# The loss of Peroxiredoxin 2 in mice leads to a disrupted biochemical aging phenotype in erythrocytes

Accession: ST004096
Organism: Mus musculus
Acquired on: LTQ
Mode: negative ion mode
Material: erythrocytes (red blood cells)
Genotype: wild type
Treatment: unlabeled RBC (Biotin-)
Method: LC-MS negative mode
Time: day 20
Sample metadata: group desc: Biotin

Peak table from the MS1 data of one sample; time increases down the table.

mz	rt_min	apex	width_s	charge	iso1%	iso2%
357.2	6.07	8.8e3	16	-	-	-
793.2	6.07	7.4e3	5	-	-	-
329.9	6.07	7.0e3	3	-	-	-
495.2	6.07	6.6e3	6	-	-	-
287.2	6.07	5.1e3	4	-	-	-
695.3	6.07	4.3e3	8	-	-	-
110.2	6.07	3.4e3	2	-	-	-
750.5	6.08	1.1e4	24	-	-	-
822.4	6.08	6.3e3	8	-	-	-
389.4	6.08	4.6e3	4	-	-	-
541.5	6.08	4.0e3	7	-	-	-
607.6	6.08	3.9e3	3	-	-	-
390.4	6.08	3.8e3	7	-	-	-
384.5	6.08	3.1e3	7	-	-	-
685.8	6.08	3.0e3	3	-	-	-
699.7	6.08	2.4e3	3	-	-	-
212.2	6.08	1.4e4	22	-	-	-
581.9	6.08	1.2e4	4	-	-	-
328.3	6.08	1.1e4	3	-	-	-
374.3	6.08	1.0e4	8	-	-	-
885.7	6.08	8.0e3	5	-	-	-
429.1	6.08	7.1e3	12	-	-	-
929.8	6.08	6.7e3	9	-	-	-
582.5	6.08	6.2e3	7	-	-	-
794.3	6.08	6.0e3	2	-	-	-
752.7	6.08	5.5e3	8	-	-	-
566.5	6.08	5.1e3	4	-	-	-
702.7	6.08	5.0e3	4	-	-	-
456.6	6.08	4.5e3	5	-	-	-
361.3	6.08	4.4e3	12	-	-	-
583.1	6.09	1.0e4	3	-	-	-
877.6	6.09	7.8e3	4	-	-	-
342.8	6.09	6.6e3	3	-	-	-
692.5	6.09	6.4e3	6	-	-	-
638.1	6.09	6.0e3	4	-	-	-
224.1	6.09	5.3e3	13	-	-	-
706.2	6.09	4.1e3	2	-	-	-
275.2	6.09	3.8e3	11	-	-	-
645.7	6.09	1.3e4	9	-	-	-
399.3	6.09	1.0e4	11	-	-	-
716.9	6.09	9.2e3	2	-	-	-
621.7	6.09	8.8e3	5	-	-	-
343.4	6.09	7.5e3	4	-	-	-
902.2	6.09	7.3e3	4	-	-	-
302.4	6.09	6.9e3	20	-	-	-
708.2	6.09	5.8e3	4	-	-	-
462.7	6.09	5.1e3	7	-	-	-
451.6	6.09	4.5e3	6	-	-	-
843.4	6.09	4.5e3	5	-	-	-
499.6	6.09	3.7e3	4	-	-	-
737.5	6.09	3.3e3	2	-	-	-
920.2	6.09	3.2e3	2	-	-	-
352.5	6.10	1.0e4	3	-	-	-
856.4	6.10	7.7e3	8	-	-	-
694.5	6.10	7.0e3	4	-	-	-
862.7	6.10	6.8e3	2	-	-	-
637.6	6.10	5.8e3	8	-	-	-
453.4	6.10	5.7e3	10	-	-	-
378.4	6.10	5.1e3	12	-	-	-
426.8	6.10	4.2e3	6	-	-	-
907.9	6.10	4.2e3	3	-	-	-
730.9	6.10	3.9e3	4	-	-	-
308.4	6.10	3.7e3	7	-	-	-
763.8	6.11	1.1e4	2	-	-	-
464.5	6.11	9.5e3	9	-	-	-
180.1	6.11	9.1e3	25	-	-	-
863.6	6.11	8.3e3	5	-	-	-
348.4	6.11	8.1e3	4	-	-	-
705.4	6.11	7.1e3	7	-	-	-
689.8	6.11	5.8e3	4	-	-	-
476.6	6.11	5.0e3	12	-	-	-
710.6	6.11	4.6e3	7	-	-	-
469.2	6.11	2.9e3	4	-	-	-
836.4	6.12	1.4e4	12	-	-	-
182.2	6.12	1.2e4	38	-	-	-
400.3	6.12	1.1e4	6	-	-	-
879.7	6.12	9.5e3	6	-	-	-
842.2	6.12	8.1e3	14	-	-	-
883.1	6.12	6.2e3	4	-	-	-
380.7	6.12	4.5e3	5	-	-	-
482.4	6.12	4.5e3	2	-	-	-
304.3	6.12	4.3e3	5	-	-	-
829.5	6.12	3.6e3	3	-	-	-
673.9	6.12	3.3e3	2	-	-	-
463.5	6.12	6.8e3	4	-	-	-
535.5	6.12	6.1e3	3	-	-	-
795.5	6.12	5.0e3	3	-	-	-
413.9	6.12	4.4e3	4	-	-	-
377.2	6.12	4.3e3	7	-	-	-
671.0	6.12	4.2e3	4	-	-	-
915.9	6.12	3.9e3	2	-	-	-
236.2	6.12	3.5e3	18	-	-	-
479.2	6.12	3.4e3	2	-	-	-
435.5	6.12	3.1e3	2	-	-	-
805.9	6.13	1.3e4	9	-	-	-
431.4	6.13	7.5e3	8	-	-	-
644.6	6.13	6.7e3	5	-	-	-
437.4	6.13	5.3e3	11	-	-	-
395.1	6.13	4.4e3	5	-	-	-
787.9	6.13	3.1e3	4	-	-	-
802.4	6.14	1.4e4	7	-	-	-
398.8	6.14	1.2e4	10	-	-	-
708.8	6.14	1.0e4	4	-	-	-
324.4	6.14	6.4e3	2	-	-	-
379.3	6.14	5.7e3	2	-	-	-
296.4	6.14	5.3e3	3	-	-	-
634.0	6.14	5.1e3	5	-	-	-
929.0	6.14	4.2e3	4	-	-	-
658.8	6.14	4.0e3	4	-	-	-
684.5	6.14	3.9e3	4	-	-	-
677.8	6.14	2.7e3	3	-	-	-
148.1	6.14	1.4e4	17	-	-	-
250.2	6.14	1.2e4	3	-	-	-
329.2	6.14	1.2e4	5	-	-	-
138.2	6.14	1.1e4	10	-	-	-
690.6	6.14	6.6e3	8	-	-	-
735.3	6.14	5.2e3	4	-	-	-
703.0	6.14	4.1e3	3	-	-	-
289.2	6.14	3.4e3	7	-	-	-
260.1	6.14	3.0e3	3	-	-	-
917.7	6.14	2.3e3	4	-	-	-
264.3	6.15	1.0e4	7	-	-	-
693.9	6.15	6.7e3	7	-	-	-
342.2	6.15	4.4e3	3	-	-	-
919.0	6.15	4.2e3	6	-	-	-
274.3	6.15	4.1e3	4	-	-	-
932.8	6.15	2.9e3	3	-	-	-
809.4	6.16	1.2e4	7	-	-	-
862.8	6.16	6.7e3	2	-	-	-
721.8	6.16	6.1e3	5	-	-	-
889.7	6.16	5.7e3	3	-	-	-
724.5	6.16	5.4e3	7	-	-	-
687.8	6.16	5.1e3	4	-	-	-
370.4	6.16	4.6e3	9	-	-	-
840.1	6.16	3.9e3	2	-	-	-
828.5	6.16	3.9e3	9	-	-	-
421.9	6.16	3.8e3	7	-	-	-
707.9	6.16	3.6e3	5	-	-	-
328.5	6.16	1.0e4	4	-	-	-
341.4	6.16	8.1e3	4	-	-	-
477.1	6.16	7.8e3	3	-	-	-
903.8	6.16	6.2e3	4	-	-	-
748.7	6.16	5.4e3	5	-	-	-
674.6	6.16	5.3e3	8	-	-	-
703.7	6.16	4.9e3	7	-	-	-
680.9	6.16	4.8e3	4	-	-	-
292.3	6.16	4.6e3	8	-	-	-
507.0	6.16	4.4e3	3	-	-	-
885.6	6.16	3.8e3	2	-	-	-
455.5	6.16	3.3e3	3	-	-	-
335.4	6.16	3.2e3	3	-	-	-
131.2	6.17	1.3e4	47	-	-	-
888.2	6.17	7.5e3	12	-	-	-
691.7	6.17	7.1e3	5	-	-	-
732.6	6.17	5.7e3	5	-	-	-
196.1	6.17	5.7e3	12	-	-	-
441.4	6.17	5.7e3	5	-	-	-
443.1	6.17	5.1e3	2	-	-	-
633.7	6.17	3.5e3	5	-	-	-
262.4	6.17	3.3e3	4	-	-	-
413.2	6.18	1.3e4	2	-	-	-
661.7	6.18	1.0e4	7	-	-	-
460.6	6.18	9.4e3	2	-	-	-
343.2	6.18	8.0e3	6	-	-	-
667.4	6.18	7.5e3	5	-	-	-
505.8	6.18	6.9e3	9	-	-	-
324.7	6.18	6.7e3	2	-	-	-
519.7	6.18	6.4e3	5	-	-	-
710.1	6.18	6.3e3	6	-	-	-
577.6	6.18	6.0e3	5	-	-	-
265.3	6.18	5.9e3	8	-	-	-
380.4	6.18	5.3e3	4	-	-	-
508.0	6.18	4.5e3	4	-	-	-
624.6	6.18	4.5e3	3	-	-	-
432.6	6.18	3.9e3	5	-	-	-
743.6	6.18	3.4e3	7	-	-	-
433.4	6.18	3.3e3	7	-	-	-
493.5	6.18	3.3e3	3	-	-	-
388.5	6.18	3.2e3	4	-	-	-
503.0	6.18	3.1e3	5	-	-	-
469.5	6.18	2.9e3	2	-	-	-
387.8	6.18	2.6e3	4	-	-	-
840.5	6.18	2.4e3	7	-	-	-
377.5	6.18	2.3e3	3	-	-	-
506.2	6.18	1.1e4	11	-	-	-
552.6	6.18	7.7e3	4	-	-	-
369.3	6.18	5.9e3	9	-	-	-
337.5	6.18	4.8e3	4	-	-	-
651.7	6.18	4.1e3	3	-	-	-
216.2	6.18	4.1e3	8	-	-	-
462.7	6.18	4.0e3	4	-	-	-
696.8	6.18	3.1e3	4	-	-	-
512.5	6.18	2.0e3	5	-	-	-
382.6	6.19	1.2e4	2	-	-	-
270.4	6.19	9.9e3	17	-	-	-
372.2	6.19	9.3e3	3	-	-	-
821.2	6.19	8.7e3	7	-	-	-
188.2	6.19	7.9e3	18	-	-	-
915.7	6.19	5.4e3	3	1	86	-
383.5	6.19	5.4e3	5	-	-	-
